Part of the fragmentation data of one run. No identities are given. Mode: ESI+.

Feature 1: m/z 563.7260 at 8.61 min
81.033 194
99.081 158
117.090 765
118.095 273
166.084 151
175.134 212
184.887 223
186.124 719
197.124 162
215.146 647
233.177 288
267.270 500
282.274 169
296.328 187
298.346 999
302.208 370
309.326 162
310.314 374
312.323 169
312.365 194
351.223 158
380.248 208
438.298 183
560.317 165
561.312 291
561.400 625

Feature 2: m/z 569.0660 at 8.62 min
81.030 65
99.082 77
117.092 56
175.131 147
186.122 97
215.150 109
226.946 50
244.168 55
289.136 55
298.344 79
299.344 39
310.317 58
371.244 70
488.809 49
525.369 40
551.653 42
553.675 44
565.644 245
566.621 999
567.379 48
567.447 49

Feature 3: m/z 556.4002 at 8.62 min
117.093 31
233.176 32
299.348 57
300.355 38
535.518 22
551.639 23
552.636 352
553.517 26
553.639 999
554.526 25
554.645 163

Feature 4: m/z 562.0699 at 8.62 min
81.031 377
115.074 238
117.089 615
175.132 459
181.800 170
186.127 459
187.787 156
199.128 217
233.170 360
267.269 418
273.190 269
282.282 207
298.348 999
309.322 150
312.328 163
313.199 299
389.259 200
534.919 143
559.389 598
559.521 479
560.315 662
560.383 150

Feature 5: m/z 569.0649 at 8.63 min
117.090 95
133.091 51
186.124 63
191.057 61
247.828 79
281.297 54
284.280 45
298.345 56
299.350 57
313.208 49
534.383 44
550.486 48
565.611 238
566.457 80
566.520 54
566.554 53
566.624 999
567.343 53

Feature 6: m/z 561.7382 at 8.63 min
81.032 800
99.039 407
99.080 303
117.091 744
175.132 709
186.125 999
194.105 199
215.144 268
244.174 506
247.819 298
267.273 316
273.191 225
291.213 234
296.332 195
298.344 497
302.212 355
310.311 428
312.326 342
327.336 203
343.251 182
369.769 212
409.261 277
467.313 182
559.384 376
559.427 679
559.527 264

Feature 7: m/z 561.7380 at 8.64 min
81.031 278
82.035 232
99.080 239
115.074 179
117.090 999
175.131 454
186.124 355
204.159 179
215.141 200
233.176 489
244.170 313
247.835 222
252.144 193
267.265 468
273.186 208
291.212 225
298.347 352
310.308 169
331.242 218
389.254 229
409.272 208
447.293 172
505.337 204
559.407 563
559.519 281

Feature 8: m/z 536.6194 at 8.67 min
80.947 7
99.078 7
146.915 13
184.893 8
207.070 7
231.015 7
264.272 11
268.284 7
268.306 7
269.275 8
275.145 7
277.082 9
279.194 8
282.279 25
284.331 44
295.149 11
298.273 7
298.346 33
299.349 7
308.119 10
320.859 11
355.062 7
371.148 7
397.362 7
398.108 7
409.316 9
411.211 7
513.945 10
524.364 7
527.303 7
533.280 9
533.360 13
533.406 7
534.602 12
534.651 15
536.614 999

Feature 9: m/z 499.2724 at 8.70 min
89.062 105
97.087 65
147.918 89
148.904 59
158.963 133
166.093 71
190.896 53
226.879 59
243.214 53
262.914 65
283.259 61
284.811 154
286.094 81
287.989 75
296.014 53
304.300 55
326.969 71
340.178 59
344.212 55
357.155 61
358.148 59
359.794 73
375.172 65
388.843 51
389.816 51
455.313 83
456.832 57
461.308 53
496.264 77
496.516 148
496.576 225
496.838 253
497.293 129
497.358 142
497.480 61
499.275 999

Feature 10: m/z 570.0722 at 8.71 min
81.030 240
117.092 524
186.123 185
203.111 171
215.148 133
244.159 130
267.184 126
291.221 109
306.208 107
344.223 128
371.239 164
421.966 126
563.397 112
566.623 999
567.473 145
567.625 980
567.851 100
568.381 116

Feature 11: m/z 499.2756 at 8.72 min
101.054 42
107.903 33
133.086 38
162.908 42
184.861 35
221.141 35
226.953 40
235.133 29
237.131 33
284.813 97
285.817 38
299.351 53
302.819 30
313.166 34
333.972 31
355.211 30
357.155 36
371.160 30
371.208 44
393.124 33
398.225 30
428.988 30
456.323 46
456.883 34
458.768 33
465.677 30
488.990 31
495.029 29
496.327 69
496.575 254
496.839 74
497.243 46
497.280 51
497.537 31
497.582 79
499.274 999

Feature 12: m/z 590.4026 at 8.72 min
81.029 152
99.079 78
159.925 83
186.120 81
217.046 73
298.347 100
326.385 86
345.878 73
363.236 76
391.126 100
447.289 78
478.268 83
487.207 83
560.308 105
570.040 81
570.520 76
570.708 140
576.376 120
586.203 81
587.540 272
587.587 88
587.675 88
588.491 88
588.560 245
590.399 999

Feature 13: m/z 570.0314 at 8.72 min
80.947 93
81.031 189
115.076 131
117.091 184
175.130 126
186.105 117
186.129 161
215.142 184
313.190 100
380.762 128
546.065 98
566.577 180
566.623 999
567.620 406

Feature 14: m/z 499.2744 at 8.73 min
99.041 48
129.003 40
137.058 50
144.071 78
162.904 84
165.038 38
207.126 76
219.121 41
233.159 41
243.292 45
257.264 50
281.933 53
284.815 63
285.746 45
285.814 56
294.952 98
303.816 63
304.111 56
319.826 40
320.853 46
327.216 69
343.175 41
356.843 40
455.382 40
456.001 40
456.309 98
458.367 41
475.972 45
482.371 46
486.346 48
496.300 101
496.331 104
496.574 266
496.832 43
497.383 127
499.278 999

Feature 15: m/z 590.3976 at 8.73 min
81.031 56
90.976 56
117.088 101
151.144 42
158.964 53
174.090 50
244.158 70
248.155 53
283.264 56
291.212 48
302.208 57
347.168 48
371.244 45
431.293 48
454.436 46
525.291 42
525.441 45
530.005 42
541.533 46
557.035 46
587.018 42
587.543 108
588.391 73
588.516 46
588.569 80
590.401 999

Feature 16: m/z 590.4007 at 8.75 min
81.031 19
117.093 59
186.126 42
195.816 23
201.107 19
215.141 36
233.178 20
331.235 24
386.800 19
549.624 22
571.047 27
586.998 22
587.330 21
587.431 39
587.555 75
587.597 23
588.387 29
588.510 27
588.556 36
588.623 26
590.402 999

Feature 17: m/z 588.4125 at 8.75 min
81.030 383
117.091 571
118.092 301
184.887 285
215.145 751
233.174 398
273.191 436
291.224 293
525.851 293
585.469 391
585.593 999
586.459 466
586.585 481
586.645 376
586.871 301
588.413 368

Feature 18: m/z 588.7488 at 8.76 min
81.031 566
99.041 458
115.075 416
117.090 908
174.092 450
175.140 566
184.890 391
186.118 400
215.146 883
228.815 566
233.175 516
244.170 999
294.797 391
302.220 725
360.265 608
546.370 433
547.610 400
583.392 491
585.474 958
585.581 808
586.052 425
586.580 849

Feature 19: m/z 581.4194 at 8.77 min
117.091 27
298.348 61
326.376 41
578.660 999
579.663 686

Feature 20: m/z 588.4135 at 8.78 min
81.031 999
117.091 897
175.134 655
186.124 839
215.147 956
233.172 252
244.167 529
267.175 373
274.192 238
291.165 233
313.198 359
429.291 238
447.296 281
585.470 859
585.597 296
586.042 344
586.474 679
586.591 330

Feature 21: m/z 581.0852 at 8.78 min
186.127 23
298.345 53
326.378 52
327.383 25
578.660 999

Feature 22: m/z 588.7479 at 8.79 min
81.031 567
101.095 219
117.090 999
175.133 434
186.124 462
187.130 195
215.150 232
233.171 270
244.165 504
247.830 206
267.170 254
273.192 313
302.207 221
331.227 265
371.241 156
389.255 186
563.370 180
585.468 202
586.479 337
586.599 265

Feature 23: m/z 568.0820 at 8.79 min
89.062 41
115.072 55
117.090 343
170.031 48
175.134 249
176.136 43
204.151 82
233.172 62
234.175 52
244.193 44
267.268 60
282.278 198
284.807 62
291.216 59
296.329 55
298.349 282
299.307 68
299.347 146
310.321 79
311.275 44
311.305 81
312.356 76
335.193 49
352.804 55
392.284 46
400.050 55
429.233 65
453.855 63
489.985 44
513.290 82
533.010 43
538.336 49
564.541 65
564.635 761
565.476 67
565.642 999

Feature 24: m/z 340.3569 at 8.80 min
82.064 11
85.104 17
88.075 12
114.103 11
140.112 11
149.061 17
171.040 19
171.155 10
173.134 13
175.006 8
183.044 11
184.059 17
215.218 10
218.144 11
221.122 11
240.230 18
242.248 13
280.273 12
295.186 8
299.134 10
313.216 12
315.185 11
320.268 13
321.304 8
335.971 9
338.112 57
338.340 30
340.358 999

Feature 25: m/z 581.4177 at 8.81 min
81.031 32
117.091 38
244.165 24
298.346 60
326.377 49
578.661 999
579.663 551

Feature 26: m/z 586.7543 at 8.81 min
81.032 543
117.091 927
175.133 433
186.124 999
187.126 174
215.142 530
233.174 406
244.168 541
247.831 444
248.160 167
267.174 309
273.187 336
313.197 196
389.258 156
505.343 158
583.387 156
584.585 239

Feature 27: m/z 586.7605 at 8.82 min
81.030 778
117.091 999
175.136 160
186.121 526
215.145 311
228.824 229
244.163 227
247.832 219
273.191 202
371.240 183
380.748 149
389.247 168
548.614 166
584.586 177

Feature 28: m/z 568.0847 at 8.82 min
113.131 52
117.090 226
146.111 61
157.127 56
175.134 213
177.110 57
184.887 56
204.155 96
226.943 83
233.178 129
254.902 46
255.247 47
267.266 108
281.303 88
282.277 92
283.281 59
284.814 67
296.346 64
298.350 332
299.354 93
300.349 52
309.326 108
310.312 208
327.328 52
342.775 47
352.807 51
471.244 54
530.009 56
544.343 57
564.499 62
564.542 52
564.648 999
565.327 64
565.479 49
565.559 204
565.646 911

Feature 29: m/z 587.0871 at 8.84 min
81.030 354
117.090 999
175.134 305
186.124 678
194.105 163
215.143 513
233.169 290
244.167 465
247.830 184
267.179 324
273.184 312
313.175 142
351.224 149
429.276 177
532.239 144
563.373 139
584.580 288

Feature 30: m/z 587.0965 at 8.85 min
81.031 736
115.076 213
117.091 897
175.132 517
186.123 999
215.146 489
233.174 224
244.163 397
247.831 480
267.178 237
322.206 226
325.220 204
389.246 217
438.291 235
447.292 252
525.362 193
584.593 356
585.592 213

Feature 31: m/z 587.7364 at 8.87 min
99.079 406
117.091 999
175.138 514
186.125 948
215.144 514
244.167 674
273.192 434
291.220 423
325.215 468
329.190 291
331.213 337
351.238 348
388.239 320
511.019 394
549.618 383
558.027 320
583.075 531
584.403 377
584.587 697
586.046 440
587.739 325

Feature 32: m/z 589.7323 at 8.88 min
81.030 276
117.090 355
157.103 96
175.131 116
186.124 612
215.146 181
244.167 119
247.829 169
267.179 107
273.188 146
291.221 76
302.206 106
313.203 120
331.224 97
389.251 125
447.296 81
582.379 74
587.552 303
589.733 999

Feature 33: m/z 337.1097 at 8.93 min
85.100 39
90.968 33
111.081 36
121.098 35
139.148 47
141.129 44
142.939 25
151.095 30
169.012 65
170.956 27
177.992 30
187.048 41
189.917 27
203.104 33
226.949 30
237.254 30
244.843 27
277.145 35
291.148 27
295.229 47
302.792 33
313.204 27
320.209 39
335.196 69
337.105 999

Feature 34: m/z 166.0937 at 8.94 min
80.947 43
82.028 36
84.044 40
84.961 99
85.030 41
102.969 112
105.072 47
107.063 40
109.071 50
124.041 43
124.087 984
125.058 36
125.080 79
127.913 61
143.985 29
148.077 43
148.090 47
149.050 54
149.081 142
163.046 29
166.097 999

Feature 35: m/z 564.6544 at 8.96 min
85.100 202
90.974 300
158.963 251
162.989 196
164.152 172
184.886 306
219.207 184
233.176 184
253.154 159
267.268 668
268.276 227
281.283 245
282.280 368
283.287 245
296.318 184
297.185 178
298.347 999
299.307 196
300.284 263
310.307 490
312.318 214
312.362 312
313.323 429
327.350 172
425.220 178
429.293 172
469.493 202
498.903 165
561.330 631
561.396 263
561.530 196
561.881 172
562.335 331
562.387 533
562.541 380
562.618 521

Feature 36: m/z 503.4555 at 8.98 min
80.946 47
90.968 33
109.102 33
139.110 24
149.027 25
167.924 42
184.890 103
191.006 30
204.023 30
208.884 29
210.124 53
225.047 31
226.949 47
268.299 28
271.050 42
274.888 28
286.817 70
320.785 30
337.110 35
339.151 62
339.196 30
341.068 27
341.110 29
342.771 28
350.836 28
388.856 44
399.229 47
450.931 30
451.434 25
497.842 44
499.791 27
501.190 44
501.341 105
501.375 321
501.821 29
503.456 999

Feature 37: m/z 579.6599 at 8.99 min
282.281 16
296.326 21
298.347 114
299.349 24
326.376 59
327.380 17
576.412 17
579.664 999

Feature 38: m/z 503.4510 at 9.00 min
99.078 63
132.987 141
135.000 72
146.995 66
161.027 69
165.034 77
173.133 94
175.144 63
184.886 146
212.969 72
252.875 83
253.876 72
286.812 63
288.921 69
298.354 77
312.977 61
320.842 83
330.159 86
334.055 77
337.196 63
346.795 113
348.281 72
389.850 91
390.849 72
410.794 61
414.778 69
430.783 66
437.071 86
440.149 66
459.852 66
480.215 63
500.241 127
501.193 113
501.269 160
501.359 337
503.452 999

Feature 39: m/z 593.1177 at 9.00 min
81.032 298
87.045 102
99.080 223
101.095 118
107.968 97
108.087 231
117.090 999
118.090 166
137.104 158
175.131 341
186.124 188
190.904 99
195.137 105
212.756 113
215.151 172
233.170 336
235.215 91
235.903 118
244.160 105
291.215 156
298.346 121
302.208 228
310.309 199
313.204 193
487.325 94
505.326 150
525.343 91
589.738 115
590.061 585
590.409 303
590.732 575
590.838 134
591.015 94
591.064 231
591.407 193
591.497 156

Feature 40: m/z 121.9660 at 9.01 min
82.062 195
106.062 146
121.965 999

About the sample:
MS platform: impact
Method: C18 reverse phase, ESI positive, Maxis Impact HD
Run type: blank
Data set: Malawi Legume Study
Keywords: Stool, metabolomics
